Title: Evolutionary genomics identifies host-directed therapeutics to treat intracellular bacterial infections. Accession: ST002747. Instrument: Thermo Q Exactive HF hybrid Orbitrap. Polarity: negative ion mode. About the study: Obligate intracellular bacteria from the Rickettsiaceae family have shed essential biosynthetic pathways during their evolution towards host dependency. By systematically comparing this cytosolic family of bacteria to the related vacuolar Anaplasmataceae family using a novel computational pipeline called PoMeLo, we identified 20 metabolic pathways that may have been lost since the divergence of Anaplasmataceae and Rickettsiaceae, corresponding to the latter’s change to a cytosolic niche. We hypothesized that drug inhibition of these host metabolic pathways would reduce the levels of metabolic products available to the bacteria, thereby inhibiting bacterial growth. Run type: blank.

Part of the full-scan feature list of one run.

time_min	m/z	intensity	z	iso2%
7.62	651.605	5.2e5	1	12
7.63	637.590	3.3e5	1	-
7.64	627.560	3.8e5	1	35
7.72	783.368	4.4e5	1	-
7.83	730.413	4.3e5	1	10
7.86	807.425	1.1e6	1	16
7.86	804.451	3.8e5	1	-
8.01	451.452	6.0e6	1	6
8.02	309.174	3.8e5	-	-
8.03	265.148	1.2e6	1	10
8.03	419.320	3.6e5	1	-
8.03	797.384	3.5e7	1	12
8.03	794.409	8.1e6	1	11
8.03	770.365	4.2e6	-	-
8.03	780.394	3.4e6	1	11
8.03	772.363	1.8e6	1	8
8.03	777.394	1.2e6	1	10
8.03	367.244	1.1e6	1	-
8.03	894.371	7.0e5	-	-
8.03	331.267	4.9e5	1	-
8.04	301.787	3.7e5	-	-
8.04	393.295	3.6e5	-	-
8.05	885.436	6.6e5	1	-
8.05	492.362	4.5e5	-	-
8.05	882.461	3.7e5	1	-
8.05	301.791	3.2e5	-	-
8.05	771.368	1.6e6	-	-
8.05	369.241	3.6e5	1	-
8.06	705.552	5.5e5	1	-
8.06	301.797	3.2e5	-	-
8.07	895.373	4.6e5	-	-
8.09	807.425	6.2e5	1	14
8.17	811.400	6.4e5	1	-
8.18	748.404	1.5e7	1	10
8.23	857.405	4.5e5	1	-
8.49	835.456	7.6e5	1	-
8.63	923.406	5.1e5	-	-
8.65	846.452	3.9e5	-	-
8.67	922.403	1.0e6	-	-
8.67	798.396	2.3e6	1	38
8.67	808.425	2.1e6	1	-
8.68	825.416	2.5e7	1	12
8.68	822.441	4.1e6	1	13
8.69	479.483	3.6e6	1	8
8.69	805.426	7.7e5	1	-
8.69	301.791	4.9e5	-	-
8.79	776.435	7.7e6	1	11
9.08	863.487	3.3e5	1	-
9.26	853.447	1.9e7	1	13
9.26	950.434	1.5e6	1	21
9.26	826.428	1.4e6	1	43
9.27	850.472	2.3e6	1	12
9.27	836.457	1.2e6	1	19
9.27	833.457	4.1e5	1	20
9.27	301.792	4.4e5	-	-
9.27	874.484	3.9e5	1	-
9.37	804.467	3.1e6	1	10
9.37	507.515	9.8e5	1	-
9.40	780.568	4.3e5	1	28
9.80	978.465	1.5e6	1	30
9.80	881.478	1.2e7	1	14
9.81	878.504	1.2e6	1	22
9.81	864.488	1.0e6	1	16
9.81	861.487	4.2e5	1	-
9.82	854.459	7.4e5	1	46
9.82	902.515	3.4e5	1	-
9.89	832.498	1.1e6	1	15
9.96	535.546	4.1e5	1	12
10.01	822.615	7.4e5	-	-
10.04	823.618	4.8e5	-	-
10.08	819.641	4.9e5	1	-
10.29	1007.499	7.2e5	1	10
10.29	906.536	5.6e5	-	-
10.30	909.510	5.3e6	1	15
10.30	1006.497	1.1e6	-	-
10.30	892.520	3.5e5	1	23
10.30	882.491	3.2e5	1	-
10.36	860.529	4.6e5	1	-
10.73	933.728	4.0e5	1	-
10.73	920.552	3.3e5	1	-
10.74	934.566	3.3e5	1	-
10.77	937.541	1.2e6	1	16
10.77	1034.527	3.3e5	1	27
10.88	895.657	4.3e5	-	-
11.08	936.701	3.5e5	-	-
11.09	894.654	6.0e5	-	-
11.16	920.714	3.2e5	-	-
11.17	492.362	7.9e5	-	-
11.17	472.240	4.1e5	-	-
11.17	450.315	3.8e5	-	-
11.17	891.680	1.0e6	-	-
11.17	378.153	7.4e5	-	-
11.19	378.276	1.4e6	-	-
11.19	367.244	1.3e6	1	-
11.19	449.313	1.1e6	-	-
11.19	892.683	9.3e5	-	-
11.19	877.665	5.3e5	-	-
11.19	337.236	4.6e5	-	-
11.19	365.267	4.4e5	1	-
11.19	396.146	4.3e5	-	-
11.19	331.267	4.1e5	-	-
11.20	491.360	2.1e6	-	-
11.20	519.406	3.9e5	1	-
11.20	373.010	3.8e5	-	-
11.20	344.135	3.2e5	1	-
11.20	291.007	3.6e5	-	-
11.21	933.728	7.4e5	1	-
11.21	893.683	4.2e5	-	-
11.21	919.712	4.1e5	-	-
11.21	507.375	4.1e5	1	-
11.21	878.667	3.5e5	-	-
11.21	820.643	3.4e5	-	-
11.22	358.995	4.5e5	-	-
11.22	243.953	4.1e5	-	-
11.27	895.657	3.6e5	-	-
11.29	894.654	5.1e5	-	-
11.44	301.790	3.4e5	-	-
11.81	936.700	5.6e5	1	-
11.90	395.266	3.7e5	-	-
11.93	393.295	4.8e5	-	-
11.96	508.350	9.5e5	-	-
11.96	675.390	3.2e5	-	-
11.97	598.517	3.3e5	-	-
11.98	393.172	4.1e5	-	-
11.99	509.352	3.6e5	-	-
11.99	626.548	3.2e5	-	-
12.00	1004.778	6.0e5	1	-
12.00	977.763	3.5e5	1	-
12.00	781.570	3.4e5	-	-
12.01	1001.807	8.8e5	1	-
12.02	822.614	6.8e5	1	-
12.03	780.567	5.6e5	-	-
12.04	377.273	5.6e6	-	-
12.04	894.653	4.9e5	1	-
12.05	777.593	3.4e5	-	-
12.07	301.789	5.9e5	-	-
12.07	243.899	3.8e5	-	-
12.08	891.680	5.7e5	-	-
12.09	820.643	4.2e5	-	-
12.09	1138.881	3.2e5	-	-
12.10	892.683	5.4e5	1	-
12.11	391.289	1.5e7	-	-
12.11	1134.909	4.1e5	1	-
12.12	934.730	5.4e5	-	-
12.12	1133.906	3.6e5	-	-
12.12	819.640	6.4e5	-	-
12.12	1136.877	4.8e5	1	-
12.13	705.555	3.2e5	-	-
12.14	369.241	4.0e5	-	-
12.15	392.292	3.7e6	-	-
12.15	464.330	9.7e5	-	-
12.15	933.727	6.9e5	-	-
12.16	506.377	1.8e6	1	-
12.16	1059.830	4.8e5	1	53
12.16	407.187	3.1e5	-	-
12.17	1118.871	5.9e5	-	-
12.17	1076.819	4.2e5	1	-
12.18	1073.846	1.6e6	1	49
12.18	393.285	5.0e5	-	-
12.18	1013.823	3.6e5	-	-
12.20	505.375	4.9e6	-	-
12.20	1205.948	4.7e5	-	-
12.21	463.328	2.8e6	-	-
12.21	1103.880	5.1e5	1	34
12.21	1120.872	3.9e5	-	-
12.21	301.795	4.5e5	-	-
12.22	1101.878	9.4e5	-	-
12.22	653.537	5.9e5	-	-
12.23	415.307	1.0e6	-	-
12.23	1208.917	4.1e5	1	59
12.23	1117.896	1.6e6	-	-
12.23	1055.867	6.7e5	-	-
12.23	1091.850	3.4e5	1	69
12.25	1102.880	8.6e5	-	-
12.25	1118.878	6.6e5	-	-
12.26	1115.893	3.1e6	1	-
12.26	1119.870	7.6e5	-	-
12.26	1056.873	5.5e5	-	-
12.26	1206.949	3.7e5	-	-
12.27	595.542	3.9e5	-	-
12.28	529.463	8.1e6	-	-
12.29	651.521	4.4e5	1	-
12.30	381.374	3.6e5	1	-
12.31	1250.963	4.0e5	1	-
12.31	277.181	5.1e5	-	-
12.31	1320.046	3.2e5	1	-
12.32	473.400	5.2e6	1	7
12.32	294.179	8.4e5	-	-
12.32	519.406	6.5e5	-	-
12.32	459.327	5.6e5	-	-
12.32	378.154	3.8e5	-	-
12.32	1257.051	3.2e5	1	-
12.34	241.217	6.1e5	-	-
12.36	283.264	7.3e6	-	-
12.36	256.236	1.1e6	-	-
12.36	395.389	4.0e5	-	-
12.36	397.226	5.0e5	-	-
12.36	228.070	4.2e5	-	-
12.36	1316.074	3.7e5	1	-
12.36	1319.048	3.4e5	-	-
